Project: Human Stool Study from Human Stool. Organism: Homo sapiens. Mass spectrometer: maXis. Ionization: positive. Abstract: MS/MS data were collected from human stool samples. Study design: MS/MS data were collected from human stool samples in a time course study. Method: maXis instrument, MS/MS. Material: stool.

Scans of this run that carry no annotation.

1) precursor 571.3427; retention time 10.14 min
{141.0934, 25.9}
{148.0793, 34.5}
{155.0725, 22.4}
{202.0904, 75.6}
{293.2161, 19.8}
{315.1764, 100.0}
{316.1799, 19.3}
{327.1751, 40.6}
{328.1837, 22.0}
{345.2578, 23.9}

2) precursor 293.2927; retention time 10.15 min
{95.0886, 82.1}
{107.0890, 59.1}
{109.1047, 100.0}
{121.1053, 28.0}
{123.1204, 77.7}
{135.1199, 56.0}
{137.1355, 34.6}
{149.1374, 57.1}
{163.1526, 35.4}
{165.1664, 29.2}

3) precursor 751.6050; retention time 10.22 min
{135.1197, 9.0}
{147.1194, 7.6}
{149.1361, 8.1}
{161.1366, 13.5}
{339.2768, 30.8}
{340.2798, 8.0}
{357.2884, 100.0}
{358.2918, 31.5}
{359.2995, 13.7}
{375.3000, 24.3}

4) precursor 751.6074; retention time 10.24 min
{135.1192, 10.6}
{147.1205, 10.3}
{161.1364, 6.7}
{195.1432, 6.9}
{339.2769, 31.9}
{340.2799, 7.9}
{357.2888, 100.0}
{358.2931, 29.1}
{359.3028, 18.8}
{375.2998, 19.3}

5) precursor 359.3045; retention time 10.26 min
{107.0881, 87.4}
{109.1036, 77.3}
{121.1042, 62.5}
{133.1044, 46.1}
{135.1198, 100.0}
{147.1210, 42.9}
{149.1351, 76.5}
{161.1352, 47.6}
{163.1521, 68.8}
{359.3024, 45.0}

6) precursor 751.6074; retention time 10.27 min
{135.1202, 19.0}
{149.1363, 17.6}
{161.1378, 19.4}
{195.1426, 27.5}
{339.2761, 39.4}
{341.2912, 23.4}
{357.2879, 100.0}
{358.2937, 29.8}
{359.3037, 76.2}
{360.3073, 21.0}

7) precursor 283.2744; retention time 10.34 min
{93.0727, 32.1}
{95.0884, 56.4}
{97.0683, 33.1}
{107.0889, 92.8}
{109.1041, 39.2}
{111.0833, 34.6}
{121.1049, 83.6}
{135.1207, 100.0}
{149.1357, 78.4}
{163.1521, 49.5}

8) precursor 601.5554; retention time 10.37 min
{135.1203, 15.6}
{139.1149, 14.8}
{149.1363, 17.0}
{153.1310, 15.1}
{163.1519, 15.3}
{247.2482, 54.8}
{265.2594, 92.5}
{266.2625, 16.4}
{283.2709, 100.0}
{284.2735, 17.2}

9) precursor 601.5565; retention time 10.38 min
{135.1203, 17.7}
{149.1360, 22.2}
{153.1315, 22.3}
{163.1521, 21.3}
{181.1628, 17.2}
{247.2484, 65.8}
{265.2597, 100.0}
{266.2628, 22.0}
{283.2706, 99.1}
{284.2736, 20.1}

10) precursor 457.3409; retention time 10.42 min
{95.0883, 3.5}
{121.1028, 3.7}
{137.1005, 12.6}
{149.1004, 6.5}
{165.0952, 100.0}
{166.0992, 10.9}
{187.1498, 5.2}
{455.3294, 4.3}
{455.3518, 3.5}
{457.3379, 28.0}

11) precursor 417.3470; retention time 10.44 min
{137.0631, 100.0}
{138.0658, 10.4}
{163.0771, 5.1}
{165.0952, 10.4}
{177.0966, 12.8}
{189.0955, 5.2}
{191.1121, 8.3}
{203.1125, 5.1}
{207.1074, 14.1}
{417.3455, 5.5}

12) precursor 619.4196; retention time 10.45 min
{121.1048, 3.3}
{180.1054, 4.0}
{319.2298, 9.9}
{320.2388, 3.9}
{321.2487, 6.2}
{323.2633, 33.0}
{540.0214, 2.4}
{561.4175, 9.5}
{562.4208, 2.9}
{619.4199, 100.0}

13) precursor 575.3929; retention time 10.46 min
{215.0764, 2.7}
{291.2015, 2.8}
{345.1678, 2.6}
{353.2464, 5.1}
{517.3815, 7.5}
{518.3785, 5.3}
{537.2660, 4.3}
{557.3994, 2.7}
{573.4039, 3.7}
{575.3927, 100.0}

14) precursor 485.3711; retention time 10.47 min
{121.1015, 4.0}
{188.0720, 3.9}
{191.1900, 3.2}
{258.1824, 3.2}
{321.2812, 13.0}
{322.2863, 6.2}
{339.2295, 4.9}
{483.3381, 3.3}
{483.3529, 3.5}
{485.3718, 100.0}

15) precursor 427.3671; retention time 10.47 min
{137.0988, 7.5}
{137.1365, 5.9}
{149.0986, 8.3}
{149.1324, 6.8}
{163.0773, 5.4}
{165.0954, 100.0}
{166.0986, 15.5}
{205.1251, 15.2}
{206.1289, 7.3}
{339.2265, 7.4}

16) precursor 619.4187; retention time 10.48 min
{180.1019, 12.2}
{319.2319, 24.4}
{320.2386, 10.2}
{321.2480, 77.7}
{322.2525, 14.4}
{323.2626, 100.0}
{327.2386, 9.0}
{540.0245, 11.0}
{561.4177, 12.4}
{619.4158, 68.9}

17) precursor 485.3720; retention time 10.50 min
{107.0886, 6.1}
{187.1564, 10.0}
{269.1945, 7.4}
{304.1477, 6.7}
{319.2677, 7.1}
{321.2821, 29.8}
{322.2842, 11.4}
{353.2444, 6.2}
{391.2580, 6.3}
{485.3717, 100.0}

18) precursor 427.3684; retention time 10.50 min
{137.0990, 16.3}
{151.0801, 5.6}
{163.0801, 7.8}
{165.0949, 100.0}
{166.0978, 9.0}
{177.0981, 4.2}
{191.1071, 4.6}
{205.1279, 9.0}
{321.2231, 3.9}
{339.2267, 12.7}

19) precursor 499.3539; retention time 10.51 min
{197.1311, 13.1}
{223.0791, 14.6}
{285.1483, 11.4}
{335.2737, 38.8}
{336.2634, 11.7}
{433.2763, 15.7}
{451.2837, 11.8}
{481.3469, 11.8}
{497.3716, 44.1}
{499.3538, 100.0}

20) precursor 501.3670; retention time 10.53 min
{121.1038, 4.2}
{134.0958, 3.7}
{159.1207, 4.7}
{239.9283, 2.7}
{307.2615, 2.7}
{451.2818, 4.4}
{485.3311, 2.9}
{498.3796, 4.0}
{499.3594, 22.9}
{501.3708, 100.0}

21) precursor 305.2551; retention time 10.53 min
{105.0743, 23.1}
{133.1048, 31.4}
{145.1042, 32.4}
{159.1200, 35.9}
{161.1364, 24.0}
{201.1674, 100.0}
{231.1776, 23.9}
{287.2441, 32.4}
{288.2468, 22.3}
{305.2560, 20.4}

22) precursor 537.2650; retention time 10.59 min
{99.0463, 4.6}
{165.0947, 5.0}
{187.0592, 8.5}
{229.2004, 3.9}
{325.1809, 5.2}
{357.2339, 4.7}
{478.2496, 21.0}
{481.3699, 4.3}
{519.2728, 3.9}
{537.2625, 100.0}

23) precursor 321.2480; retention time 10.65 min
{95.0878, 17.9}
{107.0898, 15.9}
{121.1024, 15.5}
{145.1010, 16.9}
{149.1379, 18.9}
{159.1192, 14.2}
{173.1368, 30.8}
{191.1780, 20.7}
{269.2305, 15.6}
{321.2460, 100.0}

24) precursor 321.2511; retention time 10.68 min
{105.0740, 7.9}
{107.0863, 13.7}
{113.0602, 10.4}
{133.1066, 8.1}
{135.1196, 9.1}
{147.1214, 10.0}
{269.2311, 8.8}
{287.2410, 10.2}
{305.2455, 9.6}
{321.2487, 100.0}

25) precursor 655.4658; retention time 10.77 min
{215.0625, 33.0}
{271.0917, 38.4}
{321.2475, 62.9}
{337.1912, 52.8}
{353.1867, 38.8}
{354.1973, 33.0}
{355.1970, 53.0}
{371.1953, 100.0}
{372.1982, 41.7}
{373.1980, 57.7}

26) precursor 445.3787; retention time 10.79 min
{109.1035, 3.7}
{136.0803, 5.8}
{137.0994, 10.4}
{149.0997, 10.7}
{151.0774, 7.3}
{165.0610, 4.1}
{165.0944, 100.0}
{166.0980, 11.1}
{205.1251, 9.9}
{443.3481, 6.2}

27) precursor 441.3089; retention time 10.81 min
{109.1039, 36.4}
{121.1064, 35.3}
{145.1033, 49.6}
{149.1340, 33.6}
{159.1200, 38.1}
{163.1518, 33.6}
{165.0942, 100.0}
{355.2196, 32.5}
{439.2906, 29.4}
{441.3082, 93.2}

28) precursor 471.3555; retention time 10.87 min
{123.0958, 4.6}
{253.1731, 4.9}
{254.1324, 4.9}
{282.0881, 4.8}
{285.1713, 4.6}
{321.2802, 11.7}
{335.2329, 6.0}
{358.7646, 4.8}
{380.3177, 4.8}
{471.3553, 100.0}

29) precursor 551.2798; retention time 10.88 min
{451.2595, 6.4}
{463.2292, 4.5}
{495.2877, 10.8}
{496.2876, 5.1}
{507.2564, 4.2}
{508.2601, 5.2}
{523.2839, 38.5}
{524.2871, 14.1}
{536.2596, 5.3}
{551.2803, 100.0}

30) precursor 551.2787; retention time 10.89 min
{451.2580, 5.6}
{495.2859, 10.5}
{496.2903, 3.8}
{508.2635, 4.5}
{522.2662, 3.5}
{523.2816, 40.6}
{524.2852, 14.6}
{525.2883, 3.5}
{536.2560, 5.5}
{551.2785, 100.0}
